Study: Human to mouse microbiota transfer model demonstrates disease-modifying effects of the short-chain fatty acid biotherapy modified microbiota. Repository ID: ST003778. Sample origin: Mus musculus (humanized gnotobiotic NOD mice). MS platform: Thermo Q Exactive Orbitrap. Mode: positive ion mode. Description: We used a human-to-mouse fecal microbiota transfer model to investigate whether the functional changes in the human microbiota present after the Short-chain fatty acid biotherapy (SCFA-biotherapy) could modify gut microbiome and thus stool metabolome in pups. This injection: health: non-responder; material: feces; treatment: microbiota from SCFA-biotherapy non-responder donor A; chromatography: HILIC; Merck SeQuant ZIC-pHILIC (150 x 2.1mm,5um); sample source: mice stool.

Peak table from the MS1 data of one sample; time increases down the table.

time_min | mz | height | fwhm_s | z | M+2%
6.27 | 235.1083 | 3.1e6 | 55 | - | -
6.27 | 243.0871 | 2.3e6 | 51 | - | -
6.27 | 223.1082 | 9.7e5 | 47 | - | -
6.29 | 166.0868 | 9.7e5 | 50 | - | -
6.30 | 224.0922 | 1.7e6 | 57 | - | -
6.30 | 170.0816 | 1.4e6 | 100 | - | -
6.30 | 334.0897 | 1.0e6 | 48 | - | -
6.30 | 226.0826 | 1.0e6 | 58 | - | -
6.30 | 281.1138 | 9.5e5 | 88 | - | -
6.30 | 168.0660 | 9.3e5 | 61 | - | -
6.33 | 151.0968 | 3.8e6 | 88 | - | -
6.33 | 228.0872 | 1.5e6 | 77 | - | -
6.35 | 235.0606 | 9.1e5 | 95 | - | -
6.36 | 168.1235 | 1.8e6 | 51 | - | -
6.38 | 189.0697 | 1.2e6 | 51 | - | -
6.38 | 338.1382 | 9.4e5 | 28 | - | -
6.39 | 169.0976 | 1.8e6 | 75 | - | -
6.39 | 309.0376 | 1.6e6 | 58 | - | -
6.39 | 563.1381 | 1.1e6 | 35 | - | -
6.39 | 118.0865 | 9.5e5 | 97 | - | -
6.41 | 130.1593 | 1.0e6 | 98 | - | -
6.42 | 225.0763 | 1.2e6 | 74 | - | -
6.48 | 156.0659 | 1.1e6 | 91 | - | -
6.61 | 248.1143 | 1.8e6 | 84 | - | -
6.62 | 134.0815 | 2.1e6 | 93 | - | -
6.71 | 440.2780 | 2.6e6 | 47 | 1 | -
6.84 | 128.9537 | 1.4e6 | 60 | - | -
6.87 | 155.0818 | 1.4e6 | 75 | - | -
6.88 | 158.0816 | 2.5e6 | 79 | - | -
6.96 | 124.0589 | 1.4e6 | 64 | - | -
6.98 | 295.0803 | 1.4e6 | 67 | - | -
6.99 | 274.1005 | 1.1e6 | 62 | - | -
7.24 | 534.3307 | 1.0e6 | 29 | - | -
7.28 | 276.1962 | 2.2e6 | 68 | - | -
7.28 | 119.0819 | 1.9e6 | 10 | - | -
7.30 | 103.0868 | 1.2e6 | 12 | - | -
7.33 | 586.3419 | 2.0e6 | 20 | - | -
7.41 | 518.3491 | 4.7e6 | 16 | 1 | -
7.44 | 144.9825 | 3.2e6 | 22 | - | -
7.45 | 520.3655 | 2.0e6 | 12 | 1 | -
7.45 | 501.3223 | 1.3e6 | 15 | - | -
7.45 | 195.1233 | 9.7e5 | 15 | - | -
7.47 | 146.9807 | 1.6e6 | 19 | - | -
7.47 | 452.3223 | 1.6e6 | 75 | - | -
7.47 | 231.1707 | 1.4e6 | 10 | - | -
7.48 | 379.2121 | 2.5e6 | 7 | - | -
7.50 | 534.3439 | 3.4e6 | 6 | 1 | -
7.50 | 517.3169 | 1.0e6 | 7 | - | -
7.50 | 274.1074 | 8.9e5 | 12 | - | -
7.51 | 362.2543 | 3.0e6 | 6 | 1 | -
7.51 | 291.1957 | 1.3e6 | 6 | - | -
7.51 | 647.3248 | 1.1e6 | 5 | - | -
7.51 | 549.3237 | 9.9e5 | 7 | - | -
7.53 | 423.2748 | 1.4e6 | 5 | - | -
7.53 | 472.3774 | 1.2e6 | 6 | - | -
7.54 | 376.1414 | 2.0e6 | 14 | - | -
7.54 | 334.1772 | 8.9e5 | 5 | - | -
7.56 | 611.2668 | 3.0e6 | 7 | - | -
7.56 | 453.8463 | 2.1e6 | 6 | - | -
7.56 | 325.1555 | 1.9e6 | 12 | - | -
7.56 | 258.0797 | 1.1e6 | 4 | - | -
7.57 | 522.3554 | 4.6e6 | 6 | 1 | -
7.57 | 701.4945 | 2.5e6 | 8 | - | -
7.57 | 466.3298 | 2.0e6 | 5 | - | -
7.57 | 238.0716 | 1.8e6 | 12 | - | -
7.57 | 464.3135 | 1.8e6 | 5 | - | -
7.57 | 113.3349 | 1.4e6 | 5 | - | -
7.59 | 520.3378 | 3.1e6 | 6 | - | -
7.60 | 281.0925 | 4.5e6 | 7 | - | -
7.60 | 235.1082 | 4.1e6 | 6 | - | -
7.60 | 438.2987 | 2.2e6 | 6 | - | -
7.60 | 464.2047 | 1.8e6 | 6 | - | -
7.60 | 480.3463 | 1.7e6 | 7 | - | -
7.60 | 366.1550 | 1.5e6 | 7 | - | -
7.60 | 371.1605 | 1.4e6 | 7 | - | -
7.60 | 506.1945 | 1.3e6 | 10 | - | -
7.60 | 405.1658 | 1.3e6 | 50 | - | -
7.60 | 170.1180 | 1.3e6 | 9 | - | -
7.62 | 323.1243 | 3.7e6 | 7 | - | -
7.62 | 280.1177 | 3.1e6 | 9 | - | -
7.62 | 253.0711 | 3.1e6 | 8 | - | -
7.62 | 480.3094 | 3.0e6 | 7 | - | -
7.62 | 368.1705 | 2.7e6 | 4 | - | -
7.62 | 482.3252 | 2.6e6 | 7 | - | -
7.62 | 364.1395 | 2.4e6 | 8 | - | -
7.62 | 350.1240 | 2.4e6 | 9 | - | -
7.62 | 316.3214 | 2.4e6 | 7 | - | -
7.62 | 334.1293 | 2.3e6 | 7 | - | -
7.62 | 338.1601 | 2.2e6 | 6 | - | -
7.62 | 336.1438 | 2.2e6 | 5 | - | -
7.62 | 300.2905 | 2.1e6 | 9 | - | -
7.62 | 402.1543 | 1.8e6 | 5 | - | -
7.62 | 386.1233 | 1.8e6 | 5 | - | -
7.62 | 238.1443 | 1.8e6 | 6 | - | -
7.62 | 240.1349 | 1.7e6 | 5 | - | -
7.62 | 302.1041 | 1.5e6 | 12 | - | -
7.62 | 380.1711 | 1.5e6 | 4 | - | -
7.62 | 246.1130 | 1.4e6 | 7 | - | -
7.62 | 357.1455 | 1.4e6 | 4 | - | -
7.62 | 346.1872 | 1.2e6 | 7 | - | -
7.62 | 260.1499 | 1.1e6 | 6 | - | -
7.62 | 378.1549 | 1.1e6 | 8 | - | -
7.62 | 251.1394 | 9.7e5 | 8 | - | -
7.63 | 318.3009 | 4.6e6 | 14 | - | -
7.63 | 401.3382 | 4.4e6 | 5 | - | -
7.63 | 206.1181 | 4.2e6 | 3 | - | -
7.63 | 298.0971 | 4.1e6 | 5 | - | -
7.63 | 340.1378 | 4.0e6 | 17 | - | -
7.63 | 294.1332 | 3.8e6 | 6 | - | -
7.63 | 335.1600 | 3.6e6 | 17 | - | -
7.63 | 237.1238 | 3.5e6 | 7 | - | -
7.63 | 306.1337 | 3.5e6 | 5 | - | -
7.63 | 354.1542 | 3.5e6 | 8 | - | -
7.63 | 282.1328 | 3.4e6 | 57 | - | -
7.63 | 379.1503 | 3.3e6 | 8 | - | -
7.63 | 142.0866 | 3.1e6 | 10 | - | -
7.63 | 268.1302 | 3.1e6 | 6 | - | -
7.63 | 338.1364 | 3.1e6 | 5 | - | -
7.63 | 293.1498 | 3.1e6 | 6 | - | -
7.63 | 300.1433 | 3.0e6 | 35 | - | -
7.63 | 279.1345 | 3.0e6 | 14 | - | -
7.63 | 374.2451 | 2.9e6 | 5 | - | -
7.63 | 296.1484 | 2.8e6 | 9 | - | -
7.63 | 337.1763 | 2.8e6 | 10 | - | -
7.63 | 452.3131 | 2.8e6 | 5 | - | -
7.63 | 212.1285 | 2.7e6 | 5 | - | -
7.63 | 373.3069 | 2.7e6 | 6 | - | -
7.63 | 468.3073 | 2.7e6 | 7 | - | -
7.63 | 250.1443 | 2.6e6 | 5 | - | -
7.63 | 312.1596 | 2.6e6 | 15 | - | -
7.63 | 372.1650 | 2.6e6 | 5 | - | -
7.63 | 321.1444 | 2.6e6 | 75 | - | -
7.63 | 348.1439 | 2.6e6 | 5 | - | -
7.63 | 362.1240 | 2.5e6 | 7 | - | -
7.63 | 263.1395 | 2.5e6 | 13 | - | -
7.63 | 209.0927 | 2.5e6 | 6 | - | -
7.63 | 290.1392 | 2.5e6 | 4 | - | -
7.63 | 417.2025 | 2.5e6 | 7 | - | -
7.63 | 341.1500 | 2.4e6 | 11 | - | -
7.63 | 332.1981 | 2.3e6 | 5 | - | -
7.63 | 301.1193 | 2.3e6 | 7 | - | -
7.63 | 292.1178 | 2.3e6 | 14 | - | -
7.63 | 351.1546 | 2.2e6 | 15 | - | -
7.63 | 220.0976 | 2.2e6 | 10 | - | -
7.63 | 363.1556 | 2.2e6 | 10 | - | -
7.63 | 308.1126 | 2.1e6 | 23 | - | -
7.63 | 350.2085 | 2.1e6 | 5 | - | -
7.63 | 450.1767 | 2.1e6 | 5 | - | -
7.63 | 188.1288 | 2.1e6 | 11 | - | -
7.63 | 344.2799 | 2.0e6 | 5 | - | -
7.63 | 198.1132 | 2.0e6 | 9 | - | -
7.63 | 528.3822 | 1.9e6 | 6 | - | -
7.63 | 343.1298 | 1.9e6 | 10 | - | -
7.63 | 332.1705 | 1.9e6 | 14 | - | -
7.63 | 368.1130 | 1.8e6 | 5 | - | -
7.63 | 242.1392 | 1.7e6 | 9 | - | -
7.63 | 407.1815 | 1.7e6 | 8 | - | -
7.63 | 276.1233 | 1.6e6 | 24 | - | -
7.63 | 388.1868 | 1.6e6 | 8 | - | -
7.63 | 155.0820 | 1.6e6 | 12 | - | -
7.63 | 253.1554 | 1.6e6 | 8 | - | -
7.63 | 368.1340 | 1.6e6 | 17 | - | -
7.63 | 318.1548 | 1.5e6 | 17 | - | -
7.63 | 431.1837 | 1.5e6 | 5 | - | -
7.63 | 180.1025 | 1.5e6 | 7 | - | -
7.63 | 387.3223 | 1.5e6 | 6 | - | -
7.63 | 305.1497 | 1.5e6 | 14 | - | -
7.63 | 344.1701 | 1.5e6 | 17 | - | -
7.63 | 275.1610 | 1.5e6 | 9 | - | -
7.63 | 276.0890 | 1.5e6 | 53 | - | -
7.63 | 362.2081 | 1.4e6 | 17 | - | -
7.63 | 204.1602 | 1.4e6 | 5 | - | -
7.63 | 478.2936 | 1.4e6 | 5 | - | -
7.63 | 330.1549 | 1.4e6 | 14 | - | -
7.63 | 396.1291 | 1.4e6 | 27 | - | -
7.63 | 332.1136 | 1.3e6 | 8 | - | -
7.63 | 333.2187 | 1.3e6 | 5 | - | -
7.63 | 157.0976 | 1.3e6 | 7 | - | -
7.63 | 374.2077 | 1.3e6 | 5 | - | -
7.63 | 339.1919 | 1.2e6 | 5 | - | -
7.63 | 266.1250 | 1.2e6 | 6 | - | -
7.63 | 183.1134 | 1.2e6 | 6 | - | -
7.63 | 327.1073 | 1.2e6 | 10 | - | -
7.63 | 400.2453 | 1.2e6 | 48 | - | -
7.63 | 394.1502 | 1.1e6 | 9 | - | -
7.63 | 447.1785 | 1.1e6 | 7 | - | -
7.63 | 435.1786 | 1.1e6 | 35 | - | -
7.63 | 316.2853 | 1.0e6 | 11 | - | -
7.65 | 639.3244 | 4.6e6 | 12 | 1 | -
7.65 | 334.2383 | 4.3e6 | 5 | - | -
7.65 | 323.1599 | 4.2e6 | 12 | - | -
7.65 | 321.2176 | 3.8e6 | 10 | - | -
7.65 | 443.1610 | 3.7e6 | 5 | - | -
7.65 | 270.1336 | 3.4e6 | 24 | - | -
7.65 | 252.1235 | 3.3e6 | 14 | - | -
7.65 | 329.1145 | 3.1e6 | 8 | - | -
7.65 | 317.1130 | 2.9e6 | 20 | - | -
7.65 | 262.1077 | 2.9e6 | 7 | - | -
7.65 | 541.2671 | 2.8e6 | 5 | - | -
7.65 | 303.1551 | 2.7e6 | 5 | - | -
7.65 | 336.2290 | 2.7e6 | 6 | - | -
7.65 | 216.1027 | 2.6e6 | 9 | - | -
7.65 | 287.1393 | 2.5e6 | 5 | - | -
7.65 | 174.1130 | 2.5e6 | 11 | - | -
7.65 | 208.1339 | 2.5e6 | 6 | - | -
7.65 | 328.1384 | 2.5e6 | 72 | - | -
7.65 | 370.1492 | 2.4e6 | 23 | - | -
7.65 | 333.1449 | 2.3e6 | 7 | - | -
7.65 | 353.1701 | 2.3e6 | 21 | - | -
7.65 | 306.1492 | 2.3e6 | 7 | - | -
7.65 | 355.1865 | 2.2e6 | 13 | - | -
7.65 | 273.1226 | 2.2e6 | 5 | - | -
7.65 | 542.2712 | 2.2e6 | 10 | - | -
7.65 | 468.3367 | 2.2e6 | 5 | - | -
7.65 | 361.1397 | 2.1e6 | 8 | - | -
7.65 | 278.1020 | 2.1e6 | 40 | - | -
7.65 | 254.1390 | 2.1e6 | 10 | - | -
7.65 | 317.1505 | 1.9e6 | 10 | - | -
7.65 | 285.1247 | 1.9e6 | 9 | - | -
7.65 | 127.0505 | 1.8e6 | 8 | - | -
7.65 | 395.1821 | 1.8e6 | 13 | - | -
7.65 | 266.1388 | 1.8e6 | 8 | - | -
7.65 | 304.1187 | 1.8e6 | 13 | - | -
7.65 | 365.1714 | 1.8e6 | 7 | - | -
7.65 | 381.1662 | 1.7e6 | 24 | - | -
7.65 | 154.0869 | 1.7e6 | 13 | - | -
7.65 | 358.1495 | 1.7e6 | 6 | - | -
7.65 | 319.1658 | 1.6e6 | 6 | - | -
7.65 | 258.1459 | 1.6e6 | 6 | - | -
7.65 | 278.1391 | 1.5e6 | 7 | - | -
7.65 | 409.1647 | 1.5e6 | 13 | - | -
7.65 | 396.1655 | 1.5e6 | 14 | - | -
7.65 | 218.1393 | 1.5e6 | 14 | - | -
7.65 | 330.1177 | 1.5e6 | 23 | - | -
7.65 | 184.1086 | 1.4e6 | 7 | - | -
7.65 | 332.1503 | 1.4e6 | 6 | - | -
7.65 | 432.3327 | 1.3e6 | 5 | - | -
7.65 | 433.1982 | 1.3e6 | 5 | - | -
7.65 | 308.1501 | 1.3e6 | 11 | - | -
7.65 | 408.1660 | 1.3e6 | 9 | - | -
7.65 | 419.1831 | 1.2e6 | 7 | - | -
7.65 | 291.1333 | 1.2e6 | 7 | - | -
7.65 | 236.1286 | 1.2e6 | 5 | - | -
7.65 | 273.1822 | 1.2e6 | 4 | - | -
7.65 | 384.1656 | 1.2e6 | 5 | - | -
7.65 | 218.0826 | 1.2e6 | 14 | - | -
7.65 | 397.2340 | 1.1e6 | 5 | - | -
7.65 | 378.1188 | 1.1e6 | 22 | - | -
7.66 | 327.1544 | 4.5e6 | 9 | - | -
7.66 | 325.1383 | 3.8e6 | 26 | 1 | -
7.66 | 314.1230 | 3.0e6 | 20 | - | -
7.66 | 313.1184 | 2.9e6 | 9 | - | -
7.66 | 549.2914 | 2.5e6 | 8 | 1 | -
7.66 | 283.1287 | 2.3e6 | 13 | - | -
7.66 | 316.1394 | 2.0e6 | 9 | - | -
7.66 | 367.1505 | 2.0e6 | 17 | - | -
7.66 | 347.1607 | 2.0e6 | 8 | - | -
7.66 | 261.1237 | 1.6e6 | 7 | - | -
7.66 | 320.1134 | 1.5e6 | 19 | - | -
7.66 | 435.2242 | 1.5e6 | 8 | - | -
7.66 | 375.1559 | 1.4e6 | 12 | - | -
7.66 | 277.1180 | 1.4e6 | 9 | - | -
7.66 | 349.1759 | 1.3e6 | 8 | - | -
7.66 | 352.1885 | 1.3e6 | 10 | - | -
7.66 | 345.1450 | 1.3e6 | 12 | - | -
7.66 | 351.1921 | 1.2e6 | 6 | - | -
7.66 | 302.1603 | 1.2e6 | 20 | - | -
7.68 | 248.0927 | 4.0e6 | 9 | - | -
7.68 | 193.1231 | 4.0e6 | 5 | - | -
7.68 | 341.1706 | 3.7e6 | 13 | - | -
7.68 | 246.1706 | 3.5e6 | 10 | - | -
7.68 | 334.1644 | 3.3e6 | 5 | - | -
7.68 | 186.1131 | 1.9e6 | 18 | - | -
7.68 | 264.1234 | 1.7e6 | 19 | - | -
7.68 | 307.1659 | 1.6e6 | 9 | - | -
7.68 | 423.1781 | 1.3e6 | 9 | - | -
7.68 | 247.1081 | 9.3e5 | 7 | - | -
7.69 | 235.1699 | 4.1e6 | 7 | - | -
7.69 | 216.1236 | 4.1e6 | 18 | - | -
7.69 | 233.1498 | 3.3e6 | 19 | - | -
7.69 | 301.1036 | 3.0e6 | 9 | - | -
7.69 | 223.1699 | 2.3e6 | 10 | - | -
7.69 | 279.0980 | 1.7e6 | 11 | - | -
7.69 | 264.0870 | 1.7e6 | 11 | - | -
7.69 | 299.1733 | 1.6e6 | 8 | - | -
7.69 | 334.1049 | 1.2e6 | 7 | - | -
7.69 | 271.1066 | 1.0e6 | 5 | - | -
7.69 | 412.1613 | 1.0e6 | 11 | - | -
7.71 | 415.1297 | 3.6e6 | 7 | - | -
7.71 | 284.1258 | 2.9e6 | 11 | - | -
7.71 | 269.0664 | 2.9e6 | 6 | - | -
7.71 | 230.1393 | 2.4e6 | 17 | - | -
7.71 | 271.1909 | 2.3e6 | 7 | - | -
7.71 | 226.1191 | 1.9e6 | 24 | - | -
7.71 | 232.1549 | 1.7e6 | 22 | - | -
7.71 | 293.1133 | 1.6e6 | 49 | - | -
7.71 | 355.1508 | 1.5e6 | 24 | - | -
7.71 | 356.1338 | 1.4e6 | 21 | - | -
7.71 | 228.0694 | 1.3e6 | 7 | - | -
7.71 | 200.1289 | 1.2e6 | 11 | - | -
7.71 | 258.1235 | 1.2e6 | 7 | - | -
7.71 | 291.1463 | 1.2e6 | 9 | - | -
7.71 | 325.1042 | 9.3e5 | 5 | - | -
7.72 | 222.0768 | 3.2e6 | 9 | - | -
7.72 | 264.1091 | 2.9e6 | 10 | - | -
7.72 | 295.0795 | 2.7e6 | 10 | - | -
7.72 | 385.2132 | 2.4e6 | 15 | - | -
7.72 | 98.0603 | 1.6e6 | 10 | - | -
7.72 | 355.2635 | 1.5e6 | 10 | - | -
7.72 | 274.2746 | 1.3e6 | 13 | - | -
7.72 | 386.1447 | 1.3e6 | 77 | - | -
7.72 | 371.1939 | 1.2e6 | 15 | - | -
7.72 | 306.0978 | 1.2e6 | 25 | - | -
7.72 | 215.0558 | 1.1e6 | 6 | - | -
7.72 | 383.1824 | 9.9e5 | 12 | - | -
7.72 | 628.1875 | 9.7e5 | 32 | - | -
7.72 | 342.1190 | 9.3e5 | 8 | - | -
7.74 | 180.0661 | 4.2e6 | 12 | - | -
7.74 | 364.2237 | 2.4e6 | 14 | - | -
7.74 | 195.1135 | 1.9e6 | 11 | - | -
7.74 | 329.1713 | 1.2e6 | 21 | - | -
7.74 | 659.2031 | 1.0e6 | 7 | - | -
7.75 | 266.1025 | 4.6e6 | 29 | - | -
7.75 | 345.1111 | 2.0e6 | 14 | - | -
7.75 | 373.2737 | 2.0e6 | 12 | - | -
7.75 | 319.2023 | 1.8e6 | 11 | - | -
7.75 | 314.1595 | 1.4e6 | 75 | - | -
7.75 | 177.0552 | 9.0e5 | 9 | - | -
7.75 | 149.0714 | 8.8e5 | 12 | - | -
7.77 | 277.1292 | 2.8e6 | 8 | - | -
7.77 | 282.1464 | 1.7e6 | 14 | - | -
7.77 | 343.1578 | 1.5e6 | 25 | - | -
7.77 | 331.1501 | 1.3e6 | 33 | - | -
7.77 | 245.1220 | 1.2e6 | 7 | - | -
7.78 | 174.1494 | 4.3e6 | 14 | - | -
7.78 | 290.1027 | 3.9e6 | 15 | - | -
7.78 | 383.2179 | 2.0e6 | 14 | - | -
7.78 | 658.1986 | 2.0e6 | 15 | - | -
7.78 | 195.0660 | 1.4e6 | 14 | - | -
7.78 | 224.1129 | 1.3e6 | 12 | - | -
7.78 | 366.1523 | 1.2e6 | 9 | - | -
7.78 | 181.0977 | 9.7e5 | 19 | - | -
7.80 | 231.1343 | 4.5e6 | 17 | 1 | -
7.80 | 244.2640 | 1.4e6 | 22 | - | -
7.80 | 437.1932 | 1.3e6 | 31 | - | -
7.81 | 316.1908 | 3.3e6 | 13 | - | -
7.81 | 368.1461 | 2.2e6 | 19 | - | -
7.81 | 239.1031 | 2.2e6 | 21 | - | -
7.81 | 455.2300 | 1.3e6 | 17 | - | -
7.81 | 324.1079 | 1.2e6 | 70 | - | -
7.81 | 208.0612 | 1.2e6 | 13 | - | -
7.81 | 201.0765 | 1.0e6 | 12 | - | -
7.81 | 364.1880 | 1.0e6 | 17 | - | -
7.81 | 303.1710 | 9.6e5 | 9 | - | -
7.83 | 365.1451 | 3.4e6 | 13 | - | -
7.83 | 267.0977 | 1.6e6 | 47 | - | -
7.83 | 408.2139 | 1.3e6 | 52 | - | -
7.83 | 139.0506 | 1.2e6 | 15 | - | -
7.83 | 178.0869 | 9.3e5 | 10 | - | -
7.83 | 182.0488 | 8.7e5 | 15 | - | -
7.84 | 493.1419 | 2.6e6 | 11 | - | -
7.84 | 248.1498 | 2.5e6 | 27 | - | -
7.84 | 221.0919 | 1.4e6 | 17 | - | -
7.84 | 341.2631 | 1.3e6 | 17 | - | -
7.84 | 393.1671 | 9.5e5 | 18 | - | -
7.84 | 249.0882 | 9.0e5 | 7 | - | -
7.86 | 166.0867 | 3.0e6 | 19 | - | -
7.86 | 346.1502 | 2.4e6 | 23 | - | -
7.87 | 271.1286 | 4.1e6 | 41 | - | -
7.87 | 198.0878 | 3.8e6 | 14 | - | -
7.87 | 269.1618 | 2.0e6 | 20 | - | -
7.87 | 234.0878 | 1.4e6 | 14 | - | -
7.87 | 191.1114 | 1.0e6 | 9 | - | -
7.87 | 350.1620 | 9.5e5 | 16 | - | -
7.89 | 298.1278 | 3.2e6 | 47 | - | -
7.89 | 261.1450 | 1.6e6 | 47 | - | -
7.89 | 226.1300 | 1.6e6 | 15 | - | -
7.89 | 190.0869 | 1.5e6 | 11 | - | -
7.89 | 421.2089 | 1.2e6 | 17 | - | -
7.89 | 208.1338 | 1.2e6 | 17 | - | -
7.90 | 131.0706 | 1.1e6 | 15 | - | -
7.90 | 271.1661 | 9.7e5 | 16 | - | -
7.92 | 260.0922 | 3.2e6 | 23 | - | -
7.92 | 333.1578 | 2.6e6 | 15 | - | -
7.92 | 192.1236 | 2.5e6 | 15 | - | -
7.92 | 210.0878 | 1.3e6 | 15 | - | -
7.92 | 285.0955 | 1.1e6 | 23 | - | -
7.93 | 253.1186 | 4.0e6 | 32 | - | -
7.93 | 215.0900 | 3.6e6 | 14 | - | -
7.93 | 238.1442 | 3.6e6 | 15 | - | -
7.93 | 237.0987 | 2.9e6 | 13 | - | -
7.93 | 113.0599 | 2.6e6 | 14 | - | -
7.93 | 120.0559 | 2.2e6 | 11 | - | -
7.93 | 280.1405 | 1.8e6 | 18 | - | -
7.93 | 220.1086 | 1.5e6 | 29 | - | -
7.93 | 352.1705 | 9.3e5 | 10 | - | -
7.93 | 289.1181 | 9.1e5 | 21 | - | -
7.95 | 276.1083 | 2.7e6 | 28 | - | -
7.95 | 157.0975 | 1.9e6 | 16 | - | -
7.95 | 209.1031 | 1.6e6 | 20 | - | -
